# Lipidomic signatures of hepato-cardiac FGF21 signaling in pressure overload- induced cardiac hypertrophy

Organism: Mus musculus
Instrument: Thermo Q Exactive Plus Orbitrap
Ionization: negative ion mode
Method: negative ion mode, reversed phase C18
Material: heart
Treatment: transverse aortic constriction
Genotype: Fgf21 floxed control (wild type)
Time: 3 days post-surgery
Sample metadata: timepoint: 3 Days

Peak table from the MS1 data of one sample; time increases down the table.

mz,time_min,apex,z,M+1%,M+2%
190.8584,14.02,1.1e5,-,-,-
358.9956,14.02,8.1e4,-,-,-
192.8555,14.02,7.8e4,-,-,-
905.5221,14.02,6.5e4,-,-,-
988.6780,14.03,2.9e5,1,65,-
243.9530,14.03,1.7e5,-,-,-
832.6250,14.03,1.5e5,1,46,-
256.9065,14.03,1.0e5,-,-,-
277.8750,14.03,6.7e4,-,-,-
704.6212,14.04,3.4e5,1,45,-
893.6681,14.04,1.6e5,-,-,-
818.5987,14.04,1.2e5,-,-,-
245.0036,14.04,7.6e4,-,-,-
900.6719,14.05,1.5e5,1,66,-
212.9972,14.05,7.3e4,-,-,-
836.6187,14.07,3.5e5,1,55,17
668.5768,14.07,3.4e5,-,-,-
806.6088,14.07,3.0e5,1,47,-
962.6878,14.07,2.7e5,1,56,22
1018.7432,14.07,2.2e5,1,54,-
790.5883,14.07,1.4e5,-,-,-
670.5724,14.07,1.1e5,-,-,-
848.6960,14.08,3.2e5,1,25,-
746.5932,14.08,2.6e5,1,36,-
691.5682,14.08,1.2e5,-,-,-
298.9964,14.08,6.7e4,-,-,-
335.0142,14.09,7.6e4,-,-,-
271.0014,14.09,6.9e4,-,-,-
885.7083,14.10,3.3e5,1,54,-
1007.6232,14.13,3.3e5,-,-,-
799.6611,14.13,3.2e5,1,55,-
799.6733,14.13,2.5e5,1,53,-
1100.7705,14.13,2.3e5,1,75,36
611.5650,14.13,6.7e4,-,-,-
190.8874,14.13,6.4e4,-,-,-
876.6825,14.14,3.3e5,1,55,24
808.6245,14.16,1.7e5,1,53,-
323.0140,14.16,1.4e5,-,-,-
728.6425,14.16,7.0e4,-,-,-
401.0424,14.16,6.9e4,-,-,-
559.0217,14.16,6.3e4,-,-,-
862.6554,14.17,2.6e5,1,63,-
1000.7389,14.17,1.5e5,1,66,-
186.9978,14.17,1.3e5,-,-,-
812.6202,14.17,1.3e5,1,64,-
284.9971,14.17,7.1e4,-,-,-
607.0595,14.17,6.8e4,-,-,-
397.0312,14.17,6.3e4,-,-,-
782.6079,14.18,1.7e5,1,65,-
714.6087,14.18,1.4e5,-,-,-
654.6056,14.20,9.3e4,-,-,-
1026.7547,14.21,1.2e5,1,68,-
301.9560,14.21,6.9e4,-,-,-
245.0040,14.23,6.5e4,-,-,-
760.6084,14.24,3.4e5,1,52,-
938.6875,14.24,1.6e5,1,49,-
670.5825,14.24,1.5e5,-,-,-
771.6397,14.24,1.5e5,1,64,-
373.0110,14.24,1.4e5,-,-,-
212.9972,14.24,1.0e5,-,-,-
289.0119,14.24,6.2e4,-,-,-
804.6041,14.25,1.6e5,-,-,-
812.6084,14.25,1.6e5,1,47,-
774.6024,14.25,1.4e5,-,-,-
597.0189,14.25,6.7e4,-,-,-
287.0128,14.25,6.6e4,-,-,-
872.6399,14.27,2.8e5,1,41,-
226.9944,14.27,1.6e5,-,-,-
1076.7698,14.27,1.5e5,1,75,-
1033.7495,14.27,1.3e5,1,67,-
447.0278,14.27,1.1e5,-,-,-
579.0281,14.27,8.7e4,-,-,-
173.0020,14.27,7.1e4,-,-,-
595.0401,14.27,6.5e4,-,-,-
675.0474,14.27,6.5e4,-,-,-
397.0311,14.27,6.4e4,-,-,-
778.5882,14.29,3.2e5,-,-,-
620.6008,14.29,2.9e5,-,-,-
170.9864,14.29,1.5e5,-,-,-
784.6237,14.29,1.4e5,-,-,-
162.9976,14.29,1.0e5,-,-,-
194.9234,14.29,9.4e4,-,-,-
230.9883,14.29,9.2e4,-,-,-
569.0242,14.29,9.1e4,-,-,-
537.0180,14.29,8.9e4,-,-,-
204.9886,14.29,8.7e4,-,-,-
349.0136,14.29,8.3e4,-,-,-
244.9853,14.29,7.7e4,-,-,-
255.0262,14.29,7.6e4,-,-,-
449.0237,14.29,7.4e4,-,-,-
619.0214,14.29,7.3e4,-,-,-
557.0256,14.29,6.2e4,-,-,-
873.6795,14.30,3.2e5,1,62,-
846.6602,14.30,2.7e5,1,40,-
650.6099,14.30,1.9e5,1,47,-
291.0076,14.30,1.6e5,-,-,-
339.0089,14.30,1.0e5,-,-,-
207.1383,14.30,1.0e5,-,-,-
320.9984,14.30,9.1e4,-,-,-
543.0468,14.30,7.7e4,-,-,-
611.0343,14.30,7.4e4,-,-,-
429.0371,14.30,7.2e4,-,-,-
298.9964,14.30,6.7e4,-,-,-
559.0410,14.30,6.4e4,-,-,-
657.0380,14.30,6.3e4,-,-,-
421.0123,14.30,6.3e4,-,-,-
673.4824,14.30,6.3e4,-,-,-
379.0207,14.30,6.2e4,-,-,-
1052.7707,14.31,1.6e5,1,78,-
218.9881,14.31,1.3e5,-,-,-
202.9929,14.31,1.0e5,-,-,-
924.6770,14.31,9.3e4,-,-,-
238.9946,14.31,8.2e4,-,-,-
599.0348,14.31,6.4e4,-,-,-
718.6367,14.32,1.7e5,-,-,-
724.5391,14.32,7.7e4,-,-,-
833.6149,14.32,6.5e4,-,-,-
876.6508,14.34,1.3e5,1,64,-
1057.7497,14.35,3.4e5,1,62,25
714.6089,14.35,2.3e5,1,37,-
212.9968,14.35,6.5e4,-,-,-
760.6082,14.36,2.5e5,1,49,-
684.5877,14.36,1.4e5,1,44,-
746.5410,14.36,8.3e4,-,-,-
804.6044,14.37,1.5e5,1,51,-
670.5826,14.38,9.9e4,-,-,-
403.0216,14.38,6.3e4,-,-,-
1084.7711,14.39,8.9e4,-,-,-
245.0042,14.39,6.5e4,-,-,-
984.7444,14.40,1.4e5,1,51,-
226.9088,14.41,6.2e4,-,-,-
268.9858,14.42,7.7e4,-,-,-
808.6149,14.45,2.2e5,1,59,-
987.6859,14.45,6.2e4,-,-,-
876.6710,14.47,8.1e4,1,41,-
212.9974,14.47,7.2e4,-,-,-
782.5985,14.48,2.9e5,1,51,-
685.6113,14.48,1.0e5,-,-,-
349.8174,14.48,6.2e4,-,-,-
199.8503,14.49,3.0e5,-,-,-
902.6876,14.49,8.6e4,1,59,-
858.7052,14.49,8.4e4,-,-,-
199.8503,14.53,3.3e5,-,-,-
820.6146,14.53,1.4e5,1,53,-
230.9865,14.53,6.6e4,-,-,-
826.6244,14.55,3.3e5,1,52,-
198.9035,14.55,9.4e4,-,-,-
748.6080,14.56,1.8e5,-,-,-
852.6504,14.56,1.4e5,1,64,-
792.6034,14.56,1.3e5,-,-,-
983.7340,14.56,7.8e4,-,-,-
729.6356,14.56,6.9e4,-,-,-
168.8351,14.58,3.3e5,-,-,-
784.6238,14.58,2.3e5,1,39,-
293.1764,14.58,1.8e5,1,19,-
694.6362,14.58,1.7e5,-,-,-
666.6054,14.58,1.7e5,-,-,-
609.5584,14.58,1.5e5,1,55,-
197.8514,14.58,1.4e5,-,-,-
195.8544,14.58,1.4e5,-,-,-
581.5271,14.58,1.4e5,-,-,-
758.6079,14.58,1.4e5,1,54,-
189.8605,14.58,1.0e5,-,-,-
194.8525,14.58,9.4e4,-,-,-
244.9170,14.58,8.8e4,-,-,-
193.0861,14.58,8.0e4,-,-,-
481.3329,14.58,7.1e4,-,-,-
723.4983,14.58,6.7e4,-,-,-
222.8404,14.58,6.6e4,-,-,-
217.8378,14.58,6.6e4,-,-,-
245.1030,14.58,6.5e4,-,-,-
243.1601,14.58,6.3e4,-,-,-
160.9785,14.58,6.3e4,-,-,-
306.9068,14.58,6.3e4,-,-,-
311.1640,14.58,6.2e4,-,-,-
161.9124,14.59,3.2e5,-,-,-
301.9559,14.59,3.1e5,1,12,-
183.9256,14.59,2.8e5,-,-,-
637.5898,14.59,2.8e5,1,42,-
217.9004,14.59,2.4e5,-,-,-
941.5220,14.59,2.4e5,-,-,-
172.8291,14.59,2.3e5,-,-,-
192.9280,14.59,2.3e5,-,-,-
256.9064,14.59,2.0e5,-,-,-
339.2006,14.59,1.9e5,1,22,-
228.7963,14.59,1.5e5,-,-,-
343.8534,14.59,1.3e5,-,-,-
294.9505,14.59,1.3e5,-,-,-
297.1534,14.59,1.3e5,-,-,-
213.9104,14.59,1.1e5,-,-,-
172.8308,14.59,1.1e5,-,-,-
210.9160,14.59,1.1e5,-,-,-
710.6313,14.59,1.0e5,-,-,-
174.8279,14.59,1.0e5,-,-,-
857.6767,14.59,9.6e4,-,-,-
244.9531,14.59,9.5e4,-,-,-
280.9141,14.59,9.0e4,-,-,-
230.7934,14.59,8.6e4,-,-,-
177.9483,14.59,7.7e4,-,-,-
199.8638,14.59,7.6e4,-,-,-
